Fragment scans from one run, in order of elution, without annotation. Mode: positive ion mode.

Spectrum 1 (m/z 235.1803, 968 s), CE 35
# m/z (Th)	Abundance
86.0145	1.00

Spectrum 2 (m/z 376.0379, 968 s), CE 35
# m/z (Th)	Abundance
307.9446	1.00
308.9270	0.05

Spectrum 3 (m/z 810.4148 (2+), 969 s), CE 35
# m/z (Th)	Abundance
308.1788	0.04
665.8598	0.09
666.6582	0.08
679.7551	0.30
680.4859	0.28
722.3381	0.08
723.1291	0.07
727.6883	0.05
736.5589	1.00
737.4537	0.15
788.0366	0.14
788.9682	0.03
793.2753	0.09
794.0960	0.04
994.3472	0.04
1065.4553	0.07
1066.4729	0.05
1164.4916	0.20
1165.6132	0.12
1166.6122	0.03
1221.5870	0.09
1222.5537	0.05

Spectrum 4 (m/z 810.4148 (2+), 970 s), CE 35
# m/z (Th)	Abundance
665.8704	0.10
666.6452	0.07
679.7654	0.30
680.5547	0.34
722.6474	0.17
727.7591	0.05
735.9171	0.04
736.5955	1.00
737.4210	0.13
788.1105	0.15
789.0194	0.04
793.5935	0.06
994.4106	0.05
1065.4219	0.08
1066.5491	0.05
1164.4585	0.23
1165.5294	0.13
1166.5441	0.03
1221.4624	0.10
1222.5048	0.06

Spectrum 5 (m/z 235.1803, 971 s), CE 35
# m/z (Th)	Abundance
86.0432	1.00
87.1156	0.04

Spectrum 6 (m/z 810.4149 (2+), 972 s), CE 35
# m/z (Th)	Abundance
308.1513	0.06
456.0822	0.04
538.3096	0.04
666.0861	0.26
666.9776	0.04
679.8068	0.59
680.5865	0.41
681.6808	0.03
722.6624	0.15
723.6120	0.03
727.7071	0.09
728.6208	0.03
736.3842	1.00
737.0329	0.90
738.0019	0.04
787.7885	0.13
788.5113	0.19
792.7327	0.04
793.3351	0.08
793.9969	0.05
994.4082	0.09
995.4009	0.05
1065.3650	0.13
1066.4896	0.08
1164.5200	0.29
1165.5166	0.22
1166.4872	0.07
1221.4711	0.13
1222.4856	0.11

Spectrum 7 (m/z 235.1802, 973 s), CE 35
# m/z (Th)	Abundance
86.0577	1.00
87.0463	0.06

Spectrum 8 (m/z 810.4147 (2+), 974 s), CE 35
# m/z (Th)	Abundance
666.0206	0.16
679.8905	0.34
680.5463	0.26
722.3790	0.07
723.0505	0.08
727.7692	0.05
736.5535	1.00
737.5160	0.11
787.8232	0.09
788.5844	0.09
793.3646	0.05
994.4099	0.04
1065.3856	0.08
1066.4596	0.05
1164.4882	0.20
1165.5139	0.12
1166.5959	0.03
1221.5071	0.10
1222.5914	0.05

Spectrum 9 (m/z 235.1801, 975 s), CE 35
# m/z (Th)	Abundance
86.0683	1.00
87.0345	0.05

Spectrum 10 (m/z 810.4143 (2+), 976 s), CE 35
# m/z (Th)	Abundance
308.2162	0.04
666.0731	0.21
667.0183	0.05
679.7599	0.52
680.4694	0.45
722.4959	0.13
723.1367	0.13
727.5219	0.03
728.1989	0.06
736.3146	0.85
736.9757	1.00
737.8656	0.04
787.9915	0.25
788.9622	0.06
793.1204	0.12
794.0762	0.07
994.4294	0.07
995.4878	0.05
1065.4805	0.16
1066.4325	0.07
1164.5114	0.32
1165.5250	0.17
1166.4087	0.05
1221.4905	0.13
1222.5488	0.09

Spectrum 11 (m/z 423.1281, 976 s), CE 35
# m/z (Th)	Abundance
237.0671	0.64
343.1253	0.05
376.9231	0.03
378.0462	0.13
404.9926	1.00

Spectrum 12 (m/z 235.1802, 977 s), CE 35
# m/z (Th)	Abundance
86.0759	1.00
87.0952	0.06

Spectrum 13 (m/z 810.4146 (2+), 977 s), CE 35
# m/z (Th)	Abundance
666.1043	0.15
679.7669	0.32
680.5651	0.27
722.4068	0.10
723.1035	0.08
727.6608	0.03
728.6044	0.03
736.5511	1.00
737.4937	0.15
788.1030	0.16
792.7222	0.03
793.3325	0.06
794.0964	0.04
994.3615	0.05
1065.4342	0.08
1066.4397	0.05
1164.4725	0.19
1165.5146	0.11
1166.6323	0.04
1221.4803	0.07
1222.5486	0.06

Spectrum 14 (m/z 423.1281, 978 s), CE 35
# m/z (Th)	Abundance
237.0504	0.73
254.8213	0.04
282.0348	0.04
343.2386	0.05
376.9300	0.10
377.9215	0.13
404.9912	1.00

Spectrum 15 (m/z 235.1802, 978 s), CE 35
# m/z (Th)	Abundance
86.0423	1.00
87.0321	0.05

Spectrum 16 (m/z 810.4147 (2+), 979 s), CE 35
# m/z (Th)	Abundance
666.1506	0.13
680.0686	0.45
680.9689	0.09
722.3792	0.08
723.1561	0.04
728.0868	0.04
736.5754	1.00
737.5128	0.12
788.0831	0.15
793.3814	0.04
794.1467	0.03
994.3919	0.05
1065.4734	0.08
1066.4124	0.04
1164.4905	0.17
1165.4695	0.10
1221.4897	0.08
1222.5195	0.05

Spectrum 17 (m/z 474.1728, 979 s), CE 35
# m/z (Th)	Abundance
327.1568	1.00
345.1220	0.27
456.1569	0.14

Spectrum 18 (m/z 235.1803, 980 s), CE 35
# m/z (Th)	Abundance
86.0642	1.00
87.0588	0.05

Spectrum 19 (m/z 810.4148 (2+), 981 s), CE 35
# m/z (Th)	Abundance
308.0928	0.05
421.1979	0.03
538.1647	0.03
666.0827	0.21
667.0387	0.08
671.3337	0.03
680.0557	0.89
681.0713	0.11
722.4442	0.14
723.1879	0.12
727.3762	0.03
728.1052	0.06
735.7321	0.07
736.4072	1.00
737.0426	0.82
787.9312	0.20
788.5867	0.11
793.1468	0.12
794.1564	0.06
994.4599	0.07
995.4367	0.03
1065.4792	0.15
1066.5487	0.06
1164.5000	0.32
1165.5256	0.16
1166.6526	0.05
1221.4707	0.14
1222.5137	0.07
1223.4790	0.03

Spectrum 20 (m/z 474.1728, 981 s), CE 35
# m/z (Th)	Abundance
327.1329	1.00
345.1483	0.29
456.1140	0.15

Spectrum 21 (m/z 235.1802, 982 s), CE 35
# m/z (Th)	Abundance
86.0475	1.00
87.0367	0.05

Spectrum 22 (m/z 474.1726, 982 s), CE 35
# m/z (Th)	Abundance
327.1147	1.00
328.1475	0.16
345.1324	0.27
346.1447	0.04
456.1182	0.14
457.1595	0.03

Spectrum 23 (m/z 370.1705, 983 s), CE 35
# m/z (Th)	Abundance
289.0979	0.03
306.9124	0.14
335.1177	1.00
351.8510	0.09
352.7260	0.54

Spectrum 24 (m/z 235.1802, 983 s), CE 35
# m/z (Th)	Abundance
86.0271	1.00
87.0590	0.06

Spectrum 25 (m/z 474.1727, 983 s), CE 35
# m/z (Th)	Abundance
327.1342	1.00
328.1233	0.17
345.0774	0.28
346.2065	0.04
456.1525	0.15
457.0914	0.03

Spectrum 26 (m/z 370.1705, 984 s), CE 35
# m/z (Th)	Abundance
288.9608	0.04
306.9963	0.13
334.9519	1.00
352.3049	0.17
352.9284	0.41

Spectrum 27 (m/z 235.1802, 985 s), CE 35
# m/z (Th)	Abundance
86.0443	1.00
87.0602	0.05

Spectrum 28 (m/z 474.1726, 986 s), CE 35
# m/z (Th)	Abundance
327.1538	1.00
328.1459	0.19
345.1392	0.27
346.1872	0.05
456.1276	0.13

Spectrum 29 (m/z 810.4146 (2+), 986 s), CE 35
# m/z (Th)	Abundance
665.7964	0.12
666.4618	0.05
679.7740	0.46
680.3920	0.12
722.4300	0.13
727.6441	0.06
735.9233	0.10
736.5318	1.00
787.9840	0.22
792.7914	0.03
793.4565	0.06
801.5321	0.07
994.3578	0.04
1065.4312	0.13
1066.5227	0.04
1164.5143	0.29
1165.5472	0.08
1221.5437	0.12
1222.6089	0.04

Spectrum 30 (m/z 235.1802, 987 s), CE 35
# m/z (Th)	Abundance
86.0445	1.00
87.1628	0.05

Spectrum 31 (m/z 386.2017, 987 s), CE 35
# m/z (Th)	Abundance
145.0456	0.05
162.9336	0.10
216.9028	0.03
236.2351	0.04
236.9850	0.29
258.8947	0.29
276.9941	0.06
294.9037	1.00
368.2105	0.06
368.8244	0.10

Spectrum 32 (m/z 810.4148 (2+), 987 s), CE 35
# m/z (Th)	Abundance
439.2985	0.03
538.2880	0.03
666.0336	0.20
679.9354	0.66
722.4102	0.17
727.7292	0.06
736.2831	1.00
736.9072	0.32
787.7902	0.16
788.5168	0.06
792.7093	0.03
793.4073	0.07
801.6470	0.07
994.4079	0.05
1065.4049	0.14
1066.4587	0.05
1164.4133	0.30
1165.4749	0.10
1221.4985	0.12
1222.6794	0.06

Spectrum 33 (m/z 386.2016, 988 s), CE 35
# m/z (Th)	Abundance
145.0183	0.04
162.9142	0.12
217.0043	0.04
236.8600	0.38
241.0176	0.04
258.9101	0.30
276.8826	0.09
294.8614	1.00
368.0896	0.05
368.7708	0.13

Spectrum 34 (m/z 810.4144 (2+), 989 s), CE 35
# m/z (Th)	Abundance
308.2488	0.03
666.0367	0.16
679.7899	0.43
680.4255	0.15
722.4876	0.15
727.8096	0.06
735.8583	0.06
736.6087	1.00
788.1379	0.16
793.0958	0.08
801.7604	0.07
994.3517	0.05
1065.4624	0.10
1164.5071	0.26
1165.5967	0.08
1221.5591	0.11
1222.4915	0.03

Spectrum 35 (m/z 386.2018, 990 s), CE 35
# m/z (Th)	Abundance
145.0673	0.05
163.0291	0.10
217.1334	0.04
236.2800	0.04
236.9583	0.31
241.0923	0.04
258.8672	0.30
277.0027	0.07
294.8804	1.00
368.1668	0.04
368.9062	0.14

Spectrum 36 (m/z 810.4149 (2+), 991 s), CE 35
# m/z (Th)	Abundance
665.8333	0.15
666.4808	0.04
679.9464	0.58
722.3348	0.11
722.9872	0.04
727.6973	0.06
736.4861	1.00
788.0446	0.18
792.7415	0.03
793.3422	0.04
801.6601	0.07
994.4182	0.05
1065.4084	0.13
1164.4927	0.23
1165.5981	0.07
1221.5342	0.11
1222.5453	0.04

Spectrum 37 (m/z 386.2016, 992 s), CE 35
# m/z (Th)	Abundance
145.0681	0.04
163.1117	0.08
206.7626	0.04
216.9330	0.03
236.8579	0.35
240.9666	0.03
258.3223	0.05
258.9351	0.26
277.1746	0.05
294.8759	1.00
367.1308	0.03
368.7000	0.15

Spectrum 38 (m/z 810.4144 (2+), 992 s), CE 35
# m/z (Th)	Abundance
666.0065	0.18
679.9455	0.57
722.5038	0.16
727.7941	0.06
736.4828	1.00
787.9987	0.21
793.2939	0.10
801.7205	0.07
994.3948	0.06
1065.4143	0.11
1164.4437	0.25
1165.5798	0.07
1221.5173	0.12
1222.5703	0.04

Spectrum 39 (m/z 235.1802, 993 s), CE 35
# m/z (Th)	Abundance
86.0015	1.00
87.1288	0.06

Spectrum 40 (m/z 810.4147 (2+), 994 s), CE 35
# m/z (Th)	Abundance
308.2275	0.04
456.2235	0.03
538.4561	0.03
665.8107	0.16
666.5043	0.10
667.1898	0.04
671.1424	0.03
680.0309	0.92
680.9133	0.11
722.6317	0.22
723.4308	0.05
727.6276	0.10
728.4903	0.03
736.2814	1.00
736.9966	0.97
780.2083	0.03
788.0721	0.25
788.9153	0.06
793.1531	0.10
794.0414	0.07
994.4207	0.07
995.3951	0.05
1065.4878	0.11
1066.4683	0.08
1136.5779	0.03
1164.5312	0.35
1165.5215	0.17
1166.5869	0.06
1221.5222	0.14
1222.5249	0.11
1358.6331	0.03

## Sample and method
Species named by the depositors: Cucurbita maxima
Instrument: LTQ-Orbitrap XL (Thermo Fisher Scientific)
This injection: organism: Cucurbita maxima; treatment: raw; tissue: fruit; isolate: KDRI2022_SE67_CM0001
Data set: LC-MS analysis of boiled squash
